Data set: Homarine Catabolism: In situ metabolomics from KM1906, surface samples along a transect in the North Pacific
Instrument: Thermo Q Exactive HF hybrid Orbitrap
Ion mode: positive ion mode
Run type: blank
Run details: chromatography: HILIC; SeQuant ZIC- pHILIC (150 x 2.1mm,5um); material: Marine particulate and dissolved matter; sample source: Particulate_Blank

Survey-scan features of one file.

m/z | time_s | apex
257.974 | 688 | 3.6e4
172.097 | 688 | 2.7e4
91.030 | 689 | 7.5e4
141.005 | 689 | 4.2e4
212.165 | 689 | 3.2e4
438.998 | 689 | 2.6e4
95.050 | 690 | 8.6e4
176.026 | 691 | 2.5e4
154.100 | 692 | 2.3e4
101.108 | 692 | 3.0e4
258.206 | 692 | 2.4e4
216.095 | 694 | 3.9e4
130.050 | 695 | 5.5e4
125.108 | 695 | 3.4e4
117.066 | 695 | 2.8e4
270.118 | 695 | 2.8e4
289.249 | 695 | 2.7e4
379.131 | 696 | 4.6e4
376.130 | 696 | 4.3e4
241.004 | 696 | 2.5e4
122.687 | 696 | 2.4e4
102.046 | 697 | 9.9e4
169.080 | 697 | 7.2e4
253.077 | 697 | 5.7e4
399.115 | 697 | 5.2e4
87.045 | 697 | 3.1e4
62.982 | 697 | 2.8e4
355.164 | 698 | 7.4e4
374.195 | 698 | 6.3e4
564.130 | 698 | 5.3e4
379.150 | 698 | 5.2e4
84.045 | 698 | 4.8e4
204.117 | 698 | 4.8e4
434.137 | 698 | 4.2e4
73.048 | 698 | 3.6e4
89.060 | 698 | 3.0e4
140.067 | 698 | 2.8e4
142.048 | 698 | 2.7e4
329.280 | 698 | 2.7e4
115.049 | 698 | 2.6e4
91.030 | 699 | 5.9e4
336.150 | 699 | 2.9e4
181.048 | 699 | 2.8e4
294.206 | 699 | 2.3e4
186.107 | 700 | 5.7e4
301.132 | 700 | 5.4e4
378.134 | 700 | 3.8e4
199.181 | 700 | 3.5e4
102.536 | 700 | 3.1e4
113.071 | 700 | 2.9e4
114.111 | 700 | 2.6e4
502.130 | 700 | 2.4e4
230.175 | 700 | 2.4e4
419.315 | 700 | 2.3e4
89.042 | 701 | 1.0e5
124.100 | 701 | 2.5e4
151.035 | 702 | 9.1e4
360.150 | 702 | 5.5e4
418.160 | 702 | 3.2e4
115.087 | 702 | 3.1e4
141.005 | 702 | 5.2e4
101.028 | 702 | 3.0e4
227.246 | 704 | 3.5e4
110.060 | 705 | 2.4e4
340.083 | 706 | 5.3e4
229.199 | 706 | 3.8e4
396.395 | 706 | 3.4e4
103.087 | 707 | 2.9e4
89.080 | 707 | 2.8e4
562.023 | 707 | 2.4e4
257.974 | 707 | 2.3e4
80.980 | 707 | 2.3e4
369.135 | 708 | 3.0e4
323.057 | 708 | 2.4e4
91.030 | 709 | 7.1e4
120.056 | 709 | 5.9e4
85.051 | 709 | 5.5e4
96.056 | 709 | 5.1e4
84.056 | 709 | 4.3e4
159.022 | 709 | 4.2e4
137.057 | 709 | 3.6e4
112.087 | 709 | 2.8e4
107.061 | 709 | 2.7e4
216.096 | 710 | 4.5e4
70.041 | 710 | 3.8e4
219.047 | 710 | 3.7e4
180.073 | 710 | 3.2e4
86.097 | 710 | 3.1e4
222.057 | 710 | 2.9e4
101.028 | 710 | 2.8e4
211.169 | 710 | 2.6e4
236.073 | 711 | 3.9e4
126.035 | 711 | 3.2e4
199.054 | 711 | 3.1e4
415.982 | 711 | 2.8e4
156.077 | 711 | 2.5e4
124.004 | 712 | 7.0e4
302.998 | 712 | 3.0e4
492.324 | 712 | 2.9e4
376.966 | 712 | 2.8e4
105.045 | 712 | 4.8e4
101.028 | 712 | 3.1e4
183.036 | 713 | 3.1e4
129.102 | 713 | 2.9e4
274.986 | 713 | 2.8e4
213.077 | 713 | 2.4e4
108.045 | 713 | 2.4e4
176.103 | 714 | 3.8e4
84.081 | 714 | 3.5e4
273.127 | 714 | 2.9e4
126.066 | 714 | 2.7e4
100.040 | 714 | 2.5e4
536.166 | 714 | 2.5e4
97.040 | 715 | 6.3e4
116.989 | 715 | 3.5e4
499.952 | 715 | 2.8e4
416.979 | 715 | 2.8e4
357.099 | 715 | 2.7e4
230.085 | 715 | 2.4e4
151.097 | 715 | 2.4e4
212.165 | 716 | 4.2e4
61.049 | 716 | 3.0e4
171.084 | 716 | 2.8e4
189.113 | 716 | 2.6e4
74.033 | 716 | 2.3e4
99.067 | 716 | 2.3e4
144.052 | 717 | 4.2e4
543.943 | 717 | 2.5e4
370.991 | 718 | 3.7e4
167.107 | 718 | 2.3e4
438.998 | 719 | 3.3e4
120.033 | 720 | 2.9e4
172.153 | 720 | 2.8e4
158.165 | 720 | 2.5e4
123.007 | 721 | 6.4e4
262.050 | 721 | 3.7e4
160.023 | 721 | 3.6e4
229.199 | 721 | 3.0e4
500.949 | 721 | 2.9e4
195.122 | 721 | 2.5e4
162.985 | 721 | 2.7e4
106.038 | 721 | 2.4e4
227.243 | 722 | 4.9e4
267.977 | 722 | 3.1e4
153.033 | 722 | 2.6e4
153.077 | 722 | 2.5e4
239.964 | 723 | 4.4e4
416.979 | 723 | 2.6e4
87.056 | 724 | 2.5e4
272.143 | 724 | 2.3e4
144.138 | 725 | 3.9e4
179.054 | 726 | 2.7e4
140.144 | 726 | 2.3e4
96.958 | 727 | 7.2e4
415.982 | 727 | 3.6e4
101.028 | 727 | 3.2e4
310.045 | 727 | 3.2e4
89.060 | 728 | 3.4e4
80.980 | 728 | 2.9e4
304.993 | 728 | 2.6e4
230.085 | 728 | 2.5e4
323.057 | 729 | 2.7e4
350.017 | 729 | 2.6e4
122.687 | 729 | 2.4e4
215.019 | 730 | 3.5e4
219.989 | 730 | 2.7e4
439.995 | 730 | 2.7e4
411.989 | 731 | 5.2e4
248.170 | 731 | 3.4e4
140.067 | 731 | 3.0e4
254.999 | 731 | 2.9e4
125.107 | 731 | 2.7e4
394.007 | 731 | 2.5e4
64.017 | 731 | 8.0e4
60.067 | 731 | 3.1e4
273.127 | 731 | 3.1e4
275.091 | 731 | 3.0e4
137.056 | 731 | 2.9e4
492.324 | 731 | 2.6e4
73.077 | 732 | 7.6e4
171.138 | 732 | 2.8e4
170.154 | 732 | 2.5e4
118.123 | 733 | 3.4e4
122.969 | 733 | 2.5e4
202.033 | 733 | 2.5e4
146.092 | 733 | 2.3e4
267.062 | 734 | 6.9e4
229.199 | 734 | 2.8e4
91.030 | 735 | 7.9e4
229.079 | 735 | 3.0e4
115.557 | 735 | 2.5e4
211.097 | 735 | 2.4e4
101.028 | 736 | 3.5e4
283.039 | 736 | 3.3e4
100.113 | 737 | 8.9e4
186.055 | 737 | 7.1e4
226.047 | 738 | 6.4e4
204.066 | 738 | 4.7e4
180.070 | 738 | 2.4e4
227.246 | 739 | 4.5e4
